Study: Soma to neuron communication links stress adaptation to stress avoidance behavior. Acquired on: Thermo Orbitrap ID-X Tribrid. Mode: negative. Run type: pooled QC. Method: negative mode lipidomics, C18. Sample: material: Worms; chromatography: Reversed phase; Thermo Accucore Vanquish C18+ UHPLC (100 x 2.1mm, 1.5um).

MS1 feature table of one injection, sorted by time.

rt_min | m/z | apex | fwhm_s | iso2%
1.19 | 339.2172 | 1.0e5 | 33 | -
1.19 | 393.2126 | 1.0e5 | 11 | -
1.19 | 490.2566 | 9.8e4 | 12 | -
1.19 | 355.2849 | 9.4e4 | 24 | -
1.19 | 437.2020 | 9.3e4 | 8 | -
1.19 | 411.2383 | 9.3e4 | 21 | -
1.19 | 510.2182 | 8.8e4 | 9 | -
1.19 | 301.0926 | 8.4e4 | 23 | -
1.19 | 429.2854 | 8.1e4 | 17 | -
1.19 | 565.2862 | 8.0e4 | 11 | -
1.19 | 529.2653 | 7.9e4 | 8 | -
1.19 | 390.1848 | 7.9e4 | 15 | -
1.19 | 501.2335 | 7.8e4 | 38 | -
1.19 | 417.2854 | 7.6e4 | 18 | -
1.19 | 471.3325 | 7.3e4 | 15 | -
1.19 | 349.1861 | 6.8e4 | 14 | -
1.19 | 389.1448 | 6.8e4 | 18 | -
1.19 | 311.1144 | 6.5e4 | 26 | -
1.19 | 357.2642 | 6.4e4 | 11 | -
1.19 | 409.2078 | 6.3e4 | 11 | -
1.19 | 436.1822 | 6.1e4 | 20 | -
1.19 | 316.9787 | 5.5e4 | 69 | -
1.21 | 371.0472 | 4.4e5 | 9 | -
1.21 | 299.1498 | 3.9e5 | 14 | -
1.21 | 311.2226 | 3.8e5 | 15 | -
1.21 | 289.1291 | 3.7e5 | 30 | -
1.21 | 448.2466 | 3.0e5 | 6 | -
1.21 | 433.2073 | 2.8e5 | 18 | -
1.21 | 431.2281 | 2.7e5 | 18 | -
1.21 | 435.2229 | 2.6e5 | 15 | -
1.21 | 309.2069 | 2.4e5 | 18 | -
1.21 | 287.1498 | 2.1e5 | 30 | -
1.21 | 481.2283 | 2.1e5 | 8 | -
1.21 | 329.2331 | 2.0e5 | 24 | -
1.21 | 299.0059 | 1.8e5 | 24 | -
1.21 | 379.1968 | 1.8e5 | 23 | -
1.21 | 463.2181 | 1.7e5 | 15 | -
1.21 | 427.0551 | 1.6e5 | 20 | -
1.21 | 371.2071 | 1.6e5 | 18 | -
1.21 | 301.2018 | 1.6e5 | 20 | -
1.21 | 317.9766 | 1.5e5 | 18 | -
1.21 | 291.1447 | 1.5e5 | 20 | -
1.21 | 315.2538 | 1.5e5 | 15 | -
1.21 | 413.2178 | 1.4e5 | 9 | -
1.21 | 329.1968 | 1.4e5 | 32 | -
1.21 | 317.1968 | 1.4e5 | 38 | -
1.21 | 473.2528 | 1.4e5 | 15 | -
1.21 | 325.1840 | 1.4e5 | 11 | -
1.21 | 533.2598 | 1.4e5 | 17 | -
1.21 | 447.0832 | 1.3e5 | 12 | -
1.21 | 421.2440 | 1.3e5 | 11 | -
1.21 | 289.1655 | 1.2e5 | 32 | -
1.21 | 476.1919 | 1.2e5 | 18 | -
1.21 | 377.2176 | 1.2e5 | 20 | -
1.21 | 299.2225 | 1.2e5 | 20 | -
1.21 | 387.2385 | 1.2e5 | 21 | -
1.21 | 315.2174 | 1.2e5 | 21 | -
1.21 | 505.2650 | 1.2e5 | 23 | -
1.21 | 323.2225 | 1.2e5 | 23 | -
1.21 | 423.1516 | 1.1e5 | 12 | -
1.21 | 413.3268 | 1.1e5 | 17 | -
1.21 | 519.3170 | 1.1e5 | 15 | -
1.21 | 287.2226 | 1.1e5 | 17 | -
1.21 | 467.3373 | 1.0e5 | 11 | -
1.21 | 397.2592 | 1.0e5 | 27 | -
1.21 | 315.1084 | 9.3e4 | 18 | -
1.21 | 330.1638 | 9.3e4 | 26 | -
1.21 | 355.2485 | 9.2e4 | 21 | -
1.21 | 479.2494 | 9.0e4 | 15 | -
1.21 | 403.2698 | 9.0e4 | 11 | -
1.21 | 475.2903 | 8.4e4 | 20 | -
1.21 | 332.1431 | 7.8e4 | 27 | -
1.21 | 459.1870 | 7.7e4 | 14 | -
1.21 | 487.2183 | 7.7e4 | 24 | -
1.21 | 411.2018 | 7.3e4 | 9 | -
1.21 | 607.2963 | 6.9e4 | 12 | -
1.24 | 421.1547 | 4.0e5 | 14 | -
1.24 | 291.0908 | 3.2e5 | 11 | -
1.24 | 263.1650 | 2.8e5 | 17 | -
1.24 | 447.0633 | 2.7e5 | 18 | -
1.24 | 431.1835 | 2.2e5 | 14 | -
1.24 | 451.0219 | 2.1e5 | 11 | -
1.24 | 309.1013 | 1.9e5 | 8 | -
1.24 | 355.2123 | 1.1e5 | 6 | -
1.24 | 483.3323 | 7.9e4 | 24 | -
1.24 | 385.1782 | 7.4e4 | 12 | -
1.24 | 353.1968 | 7.4e4 | 6 | -
1.24 | 335.1283 | 6.8e4 | 9 | -
1.24 | 577.2864 | 5.6e4 | 24 | -
1.26 | 313.0969 | 3.1e5 | 11 | -
1.26 | 531.2353 | 1.2e5 | 6 | -
1.29 | 325.1477 | 1.6e5 | 15 | -
1.31 | 499.0920 | 1.1e5 | 15 | -
1.31 | 531.1571 | 7.5e4 | 15 | -
1.31 | 499.1709 | 7.1e4 | 11 | -
1.34 | 448.0948 | 2.2e5 | 18 | -
1.34 | 421.0758 | 1.2e5 | 26 | -
1.34 | 279.1088 | 1.2e5 | 11 | -
1.37 | 294.1236 | 2.7e5 | 12 | -
1.37 | 413.1964 | 2.4e5 | 20 | -
